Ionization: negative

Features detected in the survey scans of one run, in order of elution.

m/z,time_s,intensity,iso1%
115.920,5,4.1e0,-
572.666,5,2.0e0,-
150.913,6,8.1e0,-
183.017,6,1.3e1,-
156.895,8,5.1e0,-
105.940,8,3.0e0,-
469.785,9,8.1e0,-
164.895,9,7.5e0,-
125.870,9,3.0e0,-
151.941,9,2.0e0,-
183.011,10,1.5e1,-
132.871,10,4.3e0,-
338.858,10,2.0e0,-
103.917,10,1.2e1,-
145.929,10,9.1e0,-
162.987,11,1.7e1,-
118.994,12,1.1e1,-
150.909,12,5.1e0,-
116.928,13,1.6e1,-
235.918,13,4.2e0,-
151.927,13,4.1e0,-
183.016,14,1.6e1,-
295.847,14,3.0e0,-
104.927,14,3.0e0,-
105.938,15,5.1e0,-
205.926,15,2.0e0,-
132.866,15,4.1e0,-
235.925,16,5.1e0,-
162.930,16,4.1e0,-
118.990,16,1.0e1,-
183.010,17,1.6e1,-
117.930,17,5.1e0,-
136.866,17,3.0e0,-
101.924,17,2.0e0,-
162.890,18,8.1e0,-
103.919,19,1.2e1,-
190.928,19,1.8e1,-
344.862,20,3.0e0,-
100.927,22,4.1e0,-
173.868,22,1.3e1,-
162.891,22,1.2e1,-
307.849,22,4.1e0,-
130.885,22,3.0e0,-
262.852,23,9.1e0,-
166.910,23,4.1e0,-
190.930,24,1.8e1,-
134.988,24,1.1e1,-
164.891,24,4.7e0,-
162.980,25,1.3e1,-
103.916,26,8.1e0,-
134.869,26,6.1e0,-
467.757,26,4.1e0,-
642.663,26,2.0e0,-
206.972,26,2.1e1,-
158.890,26,4.1e0,-
206.911,30,4.1e0,-
102.950,31,2.1e1,-
118.997,31,1.1e1,-
145.926,31,8.0e0,-
103.919,31,8.4e0,-
190.923,32,1.6e1,-
216.870,32,2.0e0,-
147.888,32,5.1e0,-
174.957,33,4.1e0,-
102.946,34,1.9e1,-
134.991,34,9.7e0,-
206.977,35,2.0e1,-
156.887,35,6.3e0,-
164.895,36,4.1e0,-
183.014,37,1.6e1,-
158.888,37,2.5e0,-
180.897,38,1.1e1,-
128.927,38,5.1e0,-
162.978,40,2.4e1,-
183.018,40,1.4e1,-
103.922,40,1.0e1,-
620.020,40,3.0e0,-
392.895,42,1.5e1,-
650.837,43,2.1e1,-
246.962,43,1.9e1,-
198.955,43,1.8e1,-
574.850,43,1.3e1,-
976.810,43,2.8e1,-
278.919,43,1.2e1,-
131.983,43,1.2e1,-
956.856,44,1.6e1,-
771.800,44,1.5e1,-
718.839,44,1.1e1,-
124.983,53,3.1e1,-
653.064,53,9.1e0,-
211.900,53,1.0e1,-
604.012,54,2.5e1,-
117.016,54,1.3e1,-
154.001,55,2.1e1,-
534.901,55,2.0e1,-
549.055,55,3.5e1,-
362.716,56,3.5e1,-
664.016,57,3.2e1,-
129.021,57,3.1e1,-
559.943,57,3.2e1,-
953.044,57,3.2e1,-
675.971,58,2.9e1,-
712.920,59,2.7e1,-
678.931,59,1.8e1,-
843.814,60,3.6e1,-
549.045,60,2.8e1,-
738.923,61,3.4e1,-
477.023,61,3.3e1,-
481.737,61,1.1e1,-
322.854,61,1.0e1,-
504.737,61,3.3e1,-
372.038,61,2.9e1,-
693.892,62,1.5e1,-
482.756,62,1.3e1,-
421.717,62,1.8e1,-
761.918,62,9.1e0,-
323.028,63,3.5e1,-
421.726,63,2.1e1,-
168.893,63,1.8e1,-
191.019,63,1.0e1,-
248.849,64,3.4e1,-
146.044,64,1.5e1,-
112.986,64,1.4e1,-
132.868,64,1.2e1,-
129.018,65,1.4e1,-
161.044,65,8.1e0,-
173.010,66,2.4e1,-
135.033,66,7.1e0,-
111.012,66,6.5e0,-
116.928,66,1.7e1,-
103.920,67,6.4e0,-
261.072,68,1.2e1,-
371.947,68,6.1e0,-
248.849,68,1.7e1,-
567.045,68,1.5e1,-
607.060,69,1.0e1,-
151.890,69,7.2e0,-
535.020,70,2.4e1,-
440.032,70,1.8e1,-
601.124,70,1.5e1,-
234.889,70,8.1e0,-
503.155,70,2.5e1,-
112.985,70,1.7e1,-
168.892,71,1.2e1,-
167.880,71,5.1e0,-
288.063,71,3.2e1,-
146.049,71,1.2e1,-
191.023,71,7.1e0,-
145.061,71,6.6e0,-
544.821,71,3.0e0,-
308.073,72,2.3e1,-
456.952,72,1.7e1,-
346.034,72,1.6e1,-
145.013,72,1.2e1,-
618.959,72,1.0e1,-
143.046,72,1.9e1,-
210.086,72,1.8e1,-
160.003,72,1.4e1,-
439.054,73,2.1e1,-
417.956,73,1.2e1,-
142.999,73,3.2e1,-
404.043,73,1.4e1,-
162.885,73,8.1e0,-
179.049,74,2.6e1,-
247.848,74,1.9e1,-
173.007,74,1.6e1,-
116.933,74,1.3e1,-
146.043,74,1.0e1,-
273.085,74,1.0e1,-
111.010,74,9.1e0,-
326.904,74,8.5e0,-
154.895,74,7.1e0,-
338.064,74,2.6e1,-
473.146,75,1.1e1,-
341.930,75,4.1e0,-
611.144,76,1.6e1,-
152.898,76,2.8e1,-
330.025,76,1.2e1,-
602.996,76,1.0e1,-
156.890,76,7.1e0,-
361.984,77,1.1e1,-
328.056,77,1.0e1,-
160.892,77,8.7e0,-
183.016,78,1.6e1,-
286.813,78,1.0e1,-
152.894,78,1.8e1,-
592.887,78,9.9e0,-
557.947,79,3.3e1,-
481.945,79,8.1e0,-
503.155,79,1.2e1,-
145.065,79,1.1e1,-
146.045,79,1.0e1,-
605.195,80,2.9e1,-
210.090,80,2.8e1,-
323.904,80,6.1e0,-
179.051,80,2.1e1,-
571.978,81,2.4e1,-
240.915,81,7.1e0,-
611.154,81,2.1e1,-
103.917,81,9.4e0,-
